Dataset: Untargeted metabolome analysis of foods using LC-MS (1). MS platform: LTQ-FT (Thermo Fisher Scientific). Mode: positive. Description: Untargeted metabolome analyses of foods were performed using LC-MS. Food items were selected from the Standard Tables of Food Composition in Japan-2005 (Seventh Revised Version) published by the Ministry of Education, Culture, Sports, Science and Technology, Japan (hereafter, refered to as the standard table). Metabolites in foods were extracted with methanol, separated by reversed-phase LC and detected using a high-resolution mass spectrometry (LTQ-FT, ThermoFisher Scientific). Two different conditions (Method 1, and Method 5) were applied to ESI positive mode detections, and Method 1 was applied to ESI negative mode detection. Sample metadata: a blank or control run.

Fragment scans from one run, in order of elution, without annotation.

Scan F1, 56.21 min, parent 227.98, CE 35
(182.39 4), (186.83 100), (193.82 3), (196.77 4), (204.65 7), (209.14 6), (210.14 8), (211.15 3)

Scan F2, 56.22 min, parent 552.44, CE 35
(410.17 19), (465.74 34), (495.29 10), (509.49 27), (534.68 100), (535.30 18)

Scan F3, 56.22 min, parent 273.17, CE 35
(161.01 22), (198.97 18), (215.31 35), (224.08 91), (231.88 55), (237.93 33), (243.99 9), (249.93 47), (255.03 100), (256.18 8)

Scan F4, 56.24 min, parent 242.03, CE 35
(109.15 2), (196.02 4), (200.84 100), (206.08 7), (223.96 13), (224.94 4), (230.04 8)

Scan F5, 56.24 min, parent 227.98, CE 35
(154.21 9), (173.18 5), (186.91 100), (206.92 5)

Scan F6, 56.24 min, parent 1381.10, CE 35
(436.94 32), (874.68 100), (1291.05 19)

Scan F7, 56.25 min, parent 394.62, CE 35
(271.48 59), (281.41 66), (309.24 62), (313.19 44), (323.29 53), (335.24 66), (341.48 64), (353.29 53), (359.44 29), (377.48 100)

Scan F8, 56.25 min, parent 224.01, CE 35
(140.91 3), (182.85 100), (206.99 36)

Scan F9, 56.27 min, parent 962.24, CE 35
(312.82 100)

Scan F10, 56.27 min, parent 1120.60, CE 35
(635.07 100)

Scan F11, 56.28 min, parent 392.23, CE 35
(144.87 13), (149.05 100), (150.10 41), (166.94 68), (167.85 34), (169.15 39), (237.23 10), (247.24 9), (259.72 9), (260.99 13), (261.96 16), (278.82 28), (280.18 78), (356.14 19), (357.00 28), (374.20 37), (375.21 35), (382.93 10)

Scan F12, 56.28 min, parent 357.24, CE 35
(113.07 4), (163.40 2), (225.28 4), (237.24 4), (241.06 3), (245.37 3), (246.81 4), (311.22 4), (315.82 8), (321.06 5), (323.36 3), (329.03 5), (339.28 100), (340.16 2)

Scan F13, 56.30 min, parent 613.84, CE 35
(527.17 26), (575.27 30), (583.37 90), (595.43 100)

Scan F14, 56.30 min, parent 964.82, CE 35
(923.55 100)

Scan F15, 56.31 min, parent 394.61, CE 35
(159.21 9), (165.21 8), (251.47 13), (279.45 14), (300.08 11), (323.17 8), (331.25 9), (357.94 4), (363.42 11), (376.33 44), (377.36 100)

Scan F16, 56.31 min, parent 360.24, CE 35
(271.48 11), (285.26 61), (289.35 14), (293.06 7), (325.05 29), (329.03 26), (350.83 100)

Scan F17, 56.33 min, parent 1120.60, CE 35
(544.52 38), (641.80 14), (1083.75 18), (1098.90 100), (1102.56 22), (1106.26 5)

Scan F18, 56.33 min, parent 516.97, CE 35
(208.28 5), (293.33 17), (366.84 16), (450.32 31), (495.10 100), (497.75 17)

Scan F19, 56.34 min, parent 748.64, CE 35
(600.83 36), (671.29 39), (702.70 86), (709.79 22), (711.89 27), (739.28 100)

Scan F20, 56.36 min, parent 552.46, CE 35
(230.88 100)

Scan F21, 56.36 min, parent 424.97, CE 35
(215.27 100), (253.17 8), (257.02 55), (325.18 50), (340.59 21), (365.65 53), (393.40 30), (406.91 47), (407.52 17)

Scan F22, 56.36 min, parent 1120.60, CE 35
(766.02 100), (1058.91 52)

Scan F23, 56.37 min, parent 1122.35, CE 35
(804.46 65), (962.41 13), (989.92 100), (1083.61 17)

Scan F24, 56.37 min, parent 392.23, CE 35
(112.78 18), (148.97 11), (149.97 25), (157.04 6), (166.82 34), (168.01 17), (183.23 9), (198.06 14), (219.39 7), (223.97 15), (261.54 36), (277.98 13), (279.85 38), (343.20 47), (356.85 16), (364.00 100)

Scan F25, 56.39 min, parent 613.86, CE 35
(210.99 100), (252.85 38), (595.03 91)

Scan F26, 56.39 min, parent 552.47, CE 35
(366.08 22), (438.25 46), (446.29 82), (485.16 30), (506.48 13), (507.31 100), (552.67 20)

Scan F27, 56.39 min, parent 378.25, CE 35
(122.81 19), (124.96 34), (137.27 100), (169.18 42), (316.75 25), (328.17 34), (329.21 21), (336.83 43), (359.77 13), (361.20 92)

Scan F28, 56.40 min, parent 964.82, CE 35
(767.12 22), (961.43 100)

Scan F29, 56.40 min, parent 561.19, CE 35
(452.75 43), (498.85 36), (513.82 100), (515.03 13), (520.01 22), (523.16 12)

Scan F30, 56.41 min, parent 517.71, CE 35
(175.32 43), (209.05 23), (327.11 100), (499.20 52)

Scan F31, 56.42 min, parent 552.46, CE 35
(244.36 100)

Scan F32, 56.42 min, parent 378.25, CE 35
(135.01 18), (139.10 100), (328.66 37), (349.24 21), (361.25 26)

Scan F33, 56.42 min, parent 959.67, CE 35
(351.34 39), (440.32 60), (484.48 24), (541.24 20), (959.46 100)

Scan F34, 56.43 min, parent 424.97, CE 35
(308.20 100), (407.30 61)

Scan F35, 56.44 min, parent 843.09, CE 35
(414.55 45), (653.41 100)

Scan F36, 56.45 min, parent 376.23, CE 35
(148.48 100), (156.69 8), (240.28 9), (256.16 9), (291.18 20), (299.00 19), (341.10 39), (344.77 72), (359.15 16)

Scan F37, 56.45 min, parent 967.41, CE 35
(368.98 69), (391.86 100), (698.46 63), (915.57 94)

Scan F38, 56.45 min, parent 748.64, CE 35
(604.10 100)

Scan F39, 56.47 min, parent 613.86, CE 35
(293.39 57), (374.66 44), (524.81 100)

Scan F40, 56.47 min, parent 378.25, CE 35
(158.94 32), (162.95 29), (180.85 11), (209.38 12), (216.20 20), (288.49 32), (297.39 16), (314.78 40), (323.26 19), (329.32 26), (342.52 100), (343.29 11), (361.21 13)

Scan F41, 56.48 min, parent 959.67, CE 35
(256.25 100), (709.12 71)

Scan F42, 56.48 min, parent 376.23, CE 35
(168.95 7), (193.36 5), (195.16 11), (215.00 5), (239.28 5), (264.66 13), (269.14 9), (305.09 9), (309.14 5), (327.37 34), (340.91 100), (356.86 18), (357.79 26), (359.08 75)

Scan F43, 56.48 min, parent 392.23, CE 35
(167.07 100), (167.87 24), (251.00 16), (260.57 34), (279.09 54), (303.27 17), (343.09 83), (356.87 34), (364.02 14), (374.16 29)

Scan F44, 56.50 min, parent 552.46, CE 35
(535.47 100)

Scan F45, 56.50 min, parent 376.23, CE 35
(212.09 59), (214.78 27), (221.08 11), (253.34 28), (309.19 21), (322.20 27), (326.66 9), (341.18 56), (345.38 10), (358.84 100)

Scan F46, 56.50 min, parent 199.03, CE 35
(81.93 24), (84.05 17), (94.15 15), (95.86 30), (97.06 22), (99.04 25), (100.18 48), (110.99 22), (125.10 32), (135.27 55), (153.21 52), (163.08 25), (180.99 100)

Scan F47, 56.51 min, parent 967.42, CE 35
(926.31 100)

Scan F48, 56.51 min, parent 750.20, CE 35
(346.96 74), (521.37 100)

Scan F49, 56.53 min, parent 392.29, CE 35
(149.06 84), (150.02 100), (166.93 31), (248.75 12), (279.94 18), (304.14 23), (307.27 25), (320.01 12), (322.06 46), (333.14 17), (342.36 19), (348.34 48), (351.34 24)

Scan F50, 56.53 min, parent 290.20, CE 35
(154.77 9), (169.01 23), (195.16 23), (201.11 16), (221.87 36), (245.90 11), (248.94 12), (250.09 18), (255.13 54), (269.70 35), (272.61 100)

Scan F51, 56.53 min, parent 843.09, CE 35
(431.48 73), (505.76 47), (803.19 100)

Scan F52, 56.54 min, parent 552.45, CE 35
(300.29 35), (388.90 24), (534.38 81), (543.66 100)

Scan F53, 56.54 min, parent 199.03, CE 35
(66.55 10), (70.94 12), (73.24 20), (82.85 22), (97.10 21), (100.03 42), (107.04 11), (122.10 25), (141.23 21), (153.02 15), (168.81 17), (180.90 100), (199.21 24)

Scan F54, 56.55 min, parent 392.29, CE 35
(148.92 39), (167.13 100), (219.28 17), (247.28 29), (261.74 18), (293.89 9), (343.20 35), (356.84 44), (375.15 28)

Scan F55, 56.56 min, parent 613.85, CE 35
(493.50 100), (560.30 59), (595.30 83)

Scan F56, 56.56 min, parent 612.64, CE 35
(225.36 61), (380.05 100), (509.25 91)

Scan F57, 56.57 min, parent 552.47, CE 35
(176.30 13), (507.56 39), (516.37 100), (533.81 16)

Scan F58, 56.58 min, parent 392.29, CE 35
(149.09 56), (150.09 100), (166.94 30), (261.09 18), (279.02 21), (279.90 51), (311.39 8), (356.66 85), (360.94 29), (374.67 33)

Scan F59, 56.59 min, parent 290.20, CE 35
(120.75 11), (139.24 19), (169.14 16), (183.12 23), (222.97 20), (226.85 73), (231.33 12), (250.10 7), (255.42 83), (273.04 100)

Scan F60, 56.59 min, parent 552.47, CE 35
(366.08 85), (431.59 100), (442.44 21), (490.00 50), (498.46 43), (535.27 51)

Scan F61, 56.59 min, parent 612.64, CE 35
(568.19 82), (594.99 100)

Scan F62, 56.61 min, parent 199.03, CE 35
(85.78 41), (93.12 26), (95.06 21), (101.13 26), (135.16 54), (138.86 100), (158.20 68), (181.17 46), (187.06 19)

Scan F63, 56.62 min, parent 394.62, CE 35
(175.06 21), (309.01 33), (351.43 100), (377.40 35)

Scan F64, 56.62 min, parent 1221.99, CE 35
(778.12 79), (1090.26 100), (1099.02 21)

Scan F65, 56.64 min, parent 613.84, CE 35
(367.33 100), (371.48 40)

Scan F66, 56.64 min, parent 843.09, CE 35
(442.21 100), (664.69 71)

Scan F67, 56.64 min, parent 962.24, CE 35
(398.44 86), (819.53 57), (863.92 100), (916.12 74)

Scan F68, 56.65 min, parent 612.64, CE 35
(306.78 100)

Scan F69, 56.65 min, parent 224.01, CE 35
(146.64 3), (182.87 100), (200.70 6), (206.37 6), (207.05 62), (224.05 5)

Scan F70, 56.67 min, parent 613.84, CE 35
(214.64 83), (228.05 98), (575.27 100)

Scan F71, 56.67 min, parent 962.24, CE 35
(583.60 100), (587.24 24)

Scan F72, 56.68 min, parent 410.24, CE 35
(275.13 36), (303.28 21), (334.75 73), (339.43 19), (374.72 19), (383.30 19), (392.23 32), (393.20 100)

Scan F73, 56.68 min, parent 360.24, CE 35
(154.98 43), (168.87 39), (253.28 93), (275.18 100), (309.12 32), (311.19 54), (324.31 73), (325.01 100), (342.59 98)

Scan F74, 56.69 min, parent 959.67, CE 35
(717.97 100)
